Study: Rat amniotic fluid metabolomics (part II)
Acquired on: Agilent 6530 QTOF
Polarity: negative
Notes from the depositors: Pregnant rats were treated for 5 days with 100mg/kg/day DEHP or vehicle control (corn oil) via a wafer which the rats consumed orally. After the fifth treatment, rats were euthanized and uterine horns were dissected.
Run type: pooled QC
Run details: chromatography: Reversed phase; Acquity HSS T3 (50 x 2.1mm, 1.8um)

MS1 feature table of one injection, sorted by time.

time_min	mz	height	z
22.93	677.138	9.6e2	-
22.94	493.378	1.0e3	-
22.94	389.222	3.3e3	-
22.94	469.169	3.2e3	-
22.94	481.191	2.4e3	-
22.94	450.168	1.0e3	-
22.94	521.168	9.9e2	-
22.94	573.479	9.4e2	-
22.95	471.160	4.7e3	1
22.95	677.555	4.6e3	1
22.95	337.235	4.3e3	-
22.95	461.220	3.1e3	-
22.95	616.540	2.8e3	1
22.95	315.254	2.6e3	-
22.95	529.203	2.1e3	-
22.95	461.133	1.4e3	-
22.95	459.137	1.4e3	-
22.95	457.205	1.3e3	-
22.95	596.392	1.3e3	-
22.95	482.188	1.2e3	-
22.95	398.178	1.1e3	-
22.95	451.185	1.1e3	-
22.95	459.205	1.0e3	-
22.95	700.447	9.4e2	-
22.96	445.207	2.6e3	-
22.97	816.441	2.5e3	-
22.97	138.893	2.4e3	-
22.97	474.206	1.4e3	-
22.97	486.199	9.7e2	-
22.98	477.303	4.2e3	1
22.98	818.438	2.1e3	-
22.98	826.470	1.9e3	1
22.98	446.210	1.4e3	-
22.98	449.355	1.3e3	1
22.98	514.276	1.3e3	-
22.98	142.928	1.3e3	-
22.98	521.161	1.1e3	-
22.99	502.174	3.6e3	1
22.99	371.234	2.8e3	-
22.99	512.203	2.7e3	-
22.99	473.361	1.8e3	1
22.99	817.441	1.6e3	-
23.00	518.154	3.3e3	-
23.00	417.180	2.8e3	1
23.00	506.129	2.6e3	-
23.00	442.203	2.0e3	-
23.00	467.196	1.7e3	-
23.00	517.158	1.6e3	-
23.00	520.154	1.0e3	-
23.00	505.185	1.0e3	-
23.00	819.442	9.5e2	-
23.01	102.941	3.1e3	-
23.01	425.364	1.6e3	1
23.01	622.410	9.7e2	-
23.01	653.554	9.6e2	-
23.02	445.201	1.5e3	-
23.02	375.251	1.4e3	-
23.02	473.156	1.3e3	-
23.02	481.198	1.1e3	-
23.03	516.156	4.5e3	-
23.03	593.479	2.4e3	1
23.03	514.198	1.3e3	-
23.03	519.156	1.2e3	-
23.04	173.926	3.1e3	-
23.04	508.124	2.4e3	1
23.04	138.897	2.0e3	-
23.04	414.889	1.1e3	-
23.04	284.265	9.6e2	-
23.05	433.332	1.1e3	-
23.06	184.899	1.0e3	-
23.07	295.263	2.3e3	1
23.07	148.932	1.3e3	-
23.07	487.234	1.1e3	-
23.07	495.183	1.0e3	-
23.07	395.260	9.7e2	-
23.08	425.265	2.1e3	1
23.08	378.917	1.9e3	-
23.08	203.886	1.8e3	-
23.08	440.888	1.6e3	-
23.08	215.034	1.0e3	-
23.09	207.836	3.2e3	-
23.09	101.024	2.2e3	-
23.09	174.869	1.1e3	-
23.09	104.952	1.0e3	-
23.09	160.842	2.8e3	-
23.10	304.913	2.3e3	-
23.10	482.876	1.2e3	-
23.11	393.278	9.6e2	-
23.12	102.945	3.0e3	-
23.12	378.919	2.0e3	-
23.12	423.227	1.5e3	-
23.12	130.878	1.4e3	-
23.12	983.999	1.3e3	-
23.13	138.894	2.0e3	-
23.13	182.900	1.6e3	-
23.13	128.880	1.4e3	-
23.13	446.905	9.8e2	-
23.14	205.840	2.9e3	-
23.14	201.888	2.5e3	-
23.14	227.201	2.2e3	1
23.14	911.572	1.7e3	1
23.14	595.493	1.7e3	1
23.14	313.173	1.5e3	-
23.14	372.900	1.5e3	-
23.14	909.549	1.4e3	-
23.14	379.156	1.2e3	-
23.14	910.558	1.3e3	-
23.16	433.192	5.1e3	1
23.16	913.582	1.5e3	1
23.17	432.199	3.3e3	-
23.17	405.179	1.7e3	-
23.17	507.115	1.3e3	-
23.17	477.197	1.2e3	-
23.17	917.420	1.2e3	-
23.17	509.110	1.0e3	-
23.17	684.457	1.0e3	-
23.17	479.188	9.5e2	-
23.17	452.183	9.4e2	-
23.18	657.504	4.6e3	1
23.18	428.188	4.3e3	-
23.18	409.206	3.7e3	-
23.18	446.189	3.6e3	1
23.18	440.156	3.2e3	1
23.18	409.139	3.1e3	-
23.18	907.727	2.8e3	1
23.18	429.193	2.4e3	1
23.18	666.453	2.3e3	-
23.18	889.755	2.2e3	1
23.18	567.534	2.1e3	1
23.18	398.215	1.9e3	-
23.18	958.741	1.8e3	-
23.18	399.192	1.8e3	-
23.18	725.489	1.7e3	1
23.18	419.164	1.7e3	-
23.18	460.179	1.7e3	-
23.18	849.432	1.4e3	-
23.18	932.748	1.4e3	1
23.18	737.451	1.3e3	1
23.18	382.186	1.3e3	-
23.18	400.180	1.2e3	-
23.18	895.768	1.1e3	1
23.18	777.435	1.0e3	-
23.18	963.750	1.0e3	-
23.18	688.450	1.0e3	-
23.18	436.203	1.0e3	-
23.18	426.170	9.5e2	-
23.19	487.225	2.8e3	1
23.19	415.131	2.6e3	1
23.19	787.463	2.5e3	1
23.19	709.453	2.2e3	1
23.19	663.428	1.8e3	1
23.19	781.442	1.6e3	1
23.19	450.184	1.6e3	-
23.19	708.464	1.5e3	-
23.19	542.165	1.2e3	-
23.19	420.164	1.1e3	-
23.19	647.479	1.0e3	-
23.19	549.197	3.7e3	-
23.19	471.188	2.6e3	1
23.19	543.178	2.5e3	-
23.19	470.198	2.5e3	-
23.19	393.271	2.4e3	1
23.19	379.263	2.2e3	-
23.19	611.167	2.1e3	-
23.19	517.151	1.7e3	-
23.19	855.449	1.5e3	1
23.19	434.192	1.4e3	-
23.19	539.170	1.1e3	-
23.19	555.212	1.0e3	-
23.19	567.165	9.6e2	-
23.20	425.159	2.3e3	-
23.20	617.185	2.2e3	1
23.20	679.153	1.3e3	1
23.20	492.361	1.0e3	1
23.20	518.147	1.0e3	-
23.20	591.182	9.8e2	-
23.21	369.240	1.4e3	-
23.21	711.167	1.1e3	1
23.22	603.225	9.4e2	-
23.23	583.256	2.3e3	1
23.23	643.277	2.1e3	1
23.23	581.239	2.1e3	1
23.23	142.928	1.6e3	-
23.23	446.104	1.3e3	-
23.24	98.939	5.1e3	-
23.24	115.921	4.2e3	-
23.24	423.224	3.9e3	1
23.24	191.861	2.5e3	-
23.24	121.905	2.5e3	-
23.24	193.858	2.4e3	-
23.24	165.895	2.0e3	-
23.24	125.873	1.9e3	-
23.24	155.867	1.4e3	-
23.24	355.158	1.3e3	-
23.24	421.409	1.2e3	-
23.24	215.033	1.1e3	-
23.24	137.895	1.0e3	-
23.24	195.847	1.0e3	-
23.24	201.889	5.1e3	-
23.24	173.926	5.1e3	-
